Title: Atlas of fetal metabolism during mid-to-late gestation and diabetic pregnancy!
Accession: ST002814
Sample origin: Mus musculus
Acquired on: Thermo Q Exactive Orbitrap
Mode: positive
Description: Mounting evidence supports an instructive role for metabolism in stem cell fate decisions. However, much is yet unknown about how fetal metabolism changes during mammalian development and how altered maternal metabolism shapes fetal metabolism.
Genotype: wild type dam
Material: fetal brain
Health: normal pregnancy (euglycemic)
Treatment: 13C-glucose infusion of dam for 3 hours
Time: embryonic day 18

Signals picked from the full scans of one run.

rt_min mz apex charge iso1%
6.79 120.056 1.4e5 - -
6.79 120.074 1.4e5 - -
6.79 213.084 1.1e5 - -
6.79 384.147 1.1e5 - -
6.79 212.072 9.5e4 - -
6.79 503.205 8.9e4 - -
6.79 120.076 8.8e4 - -
6.79 212.081 8.5e4 - -
6.79 212.114 8.4e4 - -
6.79 120.029 8.3e4 - -
6.79 232.042 7.0e4 - -
6.79 120.072 6.3e4 - -
6.79 84.045 6.1e4 - -
6.79 346.122 6.0e4 - -
6.79 380.149 5.8e4 - -
6.79 260.170 5.6e4 - -
6.79 302.143 5.3e4 - -
6.79 187.107 5.1e4 - -
6.79 487.277 4.1e4 - -
6.79 423.180 4.1e4 - -
6.79 402.188 3.9e4 - -
6.79 230.026 3.3e4 - -
6.79 354.075 3.1e4 - -
6.79 135.066 2.8e4 - -
6.79 196.063 2.8e4 - -
6.79 208.063 2.2e4 - -
6.79 249.036 2.0e4 - -
6.79 439.208 2.0e4 - -
6.79 139.050 1.7e4 - -
6.79 104.082 1.5e4 - -
6.79 89.107 1.2e4 - -
6.84 302.133 1.8e5 - -
6.84 121.062 1.7e5 - -
6.84 174.075 1.6e5 - -
6.84 279.046 1.3e5 - -
6.84 181.032 1.3e5 - -
6.84 213.093 1.3e5 - -
6.84 308.089 9.0e4 - -
6.84 474.158 7.2e4 - -
6.84 173.091 6.8e4 - -
6.84 228.107 6.0e4 - -
6.84 441.152 4.7e4 - -
6.84 231.096 4.1e4 - -
6.84 250.084 4.0e4 - -
6.84 245.112 3.9e4 - -
6.84 311.106 3.4e4 - -
6.84 102.066 3.1e4 - -
6.84 138.599 3.0e4 - -
6.84 191.109 3.0e4 - -
6.84 502.273 2.9e4 - -
6.84 128.070 2.7e4 - -
6.84 265.084 2.7e4 - -
6.84 268.083 2.7e4 - -
6.84 210.096 2.3e4 - -
6.89 212.125 1.2e5 - -
6.89 401.212 7.8e4 - -
6.89 266.122 7.3e4 - -
6.89 252.143 6.2e4 - -
6.89 120.082 5.4e4 - -
6.89 218.149 3.9e4 - -
6.89 246.107 2.9e4 - -
6.89 330.137 2.8e4 - -
6.89 179.063 2.7e4 - -
6.89 146.980 2.7e4 - -
6.89 159.050 2.2e4 - -
6.94 773.072 1.8e5 - -
6.94 223.080 1.6e5 - -
6.94 219.133 1.5e5 - -
6.94 523.045 1.5e5 - -
6.94 309.127 8.0e4 - -
6.94 148.060 6.3e4 - -
6.94 203.101 6.2e4 - -
6.94 212.119 4.5e4 - -
6.99 745.134 1.6e5 - -
6.99 247.139 1.4e5 - -
6.99 280.090 1.1e5 - -
6.99 233.112 7.1e4 - -
6.99 385.152 6.7e4 - -
6.99 212.110 5.7e4 - -
6.99 240.106 5.4e4 - -
7.04 258.165 1.8e5 - -
7.04 258.054 1.4e5 - -
7.04 175.089 1.3e5 - -
7.04 98.983 1.1e5 - -
7.04 469.195 9.3e4 - -
7.04 114.055 7.3e4 - -
7.04 284.064 6.3e4 - -
7.09 110.007 1.6e5 - -
7.09 768.118 1.1e5 - -
7.09 257.780 6.4e4 - -
7.09 80.964 5.2e4 - -
7.15 876.104 1.8e5 - -
7.15 751.090 1.7e5 - -
7.15 86.060 1.1e5 - -
7.20 508.136 1.7e5 - -
7.20 633.150 1.6e5 - -
7.20 126.002 1.5e5 - -
7.20 251.081 1.5e5 - -
7.24 301.125 1.1e5 - -
7.29 263.097 1.8e5 - -
7.29 598.096 1.8e5 - -
7.29 647.130 1.7e5 - -
7.29 340.082 1.1e5 - -
7.29 90.065 1.0e5 - -
7.29 90.046 9.7e4 - -
7.29 914.139 9.7e4 - -
7.39 115.050 1.4e5 - -
7.45 73.790 8.4e4 - -
7.50 367.148 1.7e5 - -
7.59 189.122 1.4e5 - -
7.59 152.092 1.3e5 - -
7.59 349.115 1.2e5 - -
7.59 130.066 1.1e5 - -
7.59 768.117 1.0e5 - -
7.65 358.162 1.7e5 - -
7.65 308.148 8.9e4 - -
7.65 110.071 6.7e4 - -
7.65 85.048 6.0e4 - -
7.70 519.175 1.0e5 - -
7.70 362.130 7.7e4 - -
7.74 104.076 1.5e5 - -
7.74 288.073 1.4e5 - -
7.74 523.144 1.3e5 - -
7.79 513.136 1.3e5 - -
7.79 431.116 6.9e4 - -
7.84 287.135 1.4e5 - -
7.84 319.124 7.9e4 - -
7.84 86.051 7.4e4 - -
7.89 104.078 1.7e5 - -
7.89 184.273 1.7e5 - -
7.89 86.096 1.4e5 - -
7.89 149.043 9.1e4 - -
7.89 128.070 7.7e4 - -
7.89 148.107 7.1e4 - -
7.89 91.783 7.0e4 - -
7.89 103.986 6.3e4 - -
7.94 149.057 1.8e5 - -
7.94 339.105 1.8e5 - -
7.94 107.053 1.3e5 - -
7.94 104.064 1.1e5 - -
7.94 230.139 9.2e4 - -
7.94 148.012 9.1e4 - -
7.94 150.046 7.8e4 - -
7.94 297.146 7.3e4 - -
7.94 71.073 5.8e4 - -
7.94 103.058 5.5e4 - -
7.94 154.043 4.6e4 - -
7.99 104.099 1.6e5 - -
7.99 148.066 1.5e5 - -
7.99 353.106 1.1e5 - -
7.99 421.108 1.0e5 - -
7.99 339.140 8.2e4 - -
7.99 150.075 7.0e4 - -
7.99 378.122 6.6e4 - -
7.99 98.982 5.5e4 - -
7.99 345.104 5.5e4 - -
7.99 135.066 4.4e4 - -
8.04 222.028 1.5e5 - -
8.04 148.108 7.8e4 - -
8.04 119.089 6.1e4 - -
8.09 246.078 1.8e5 - -
8.09 582.208 1.5e5 - -
8.09 176.080 1.5e5 - -
8.09 336.138 1.3e5 - -
8.09 274.067 1.3e5 - -
8.09 428.176 1.2e5 - -
8.09 164.091 9.2e4 - -
8.09 176.127 8.4e4 - -
8.09 191.163 6.3e4 - -
8.15 116.034 1.7e5 - -
8.15 279.117 1.7e5 - -
8.15 301.125 1.2e5 - -
8.15 351.197 1.0e5 - -
8.15 384.112 8.6e4 - -
8.15 359.146 5.5e4 - -
8.15 330.168 4.2e4 - -
8.19 177.099 1.2e5 - -
8.19 113.071 1.1e5 - -
8.19 124.086 8.9e4 - -
8.19 387.188 8.4e4 - -
8.19 263.048 7.4e4 - -
8.19 264.046 7.2e4 - -
8.19 298.095 6.9e4 - -
8.19 102.128 6.1e4 - -
8.19 214.010 6.0e4 - -
8.19 177.051 5.8e4 - -
8.19 134.027 5.7e4 - -
8.19 342.200 5.6e4 - -
8.19 238.091 4.8e4 - -
8.19 485.127 4.1e4 - -
8.19 235.116 3.5e4 - -
8.19 380.189 3.0e4 - -
8.19 83.061 2.6e4 - -
8.25 511.093 1.9e5 1 13
8.25 302.062 1.5e5 - -
8.25 329.147 8.5e4 - -
8.25 263.053 7.7e4 - -
8.25 250.092 5.9e4 - -
8.25 176.116 5.9e4 - -
8.25 245.561 5.4e4 - -
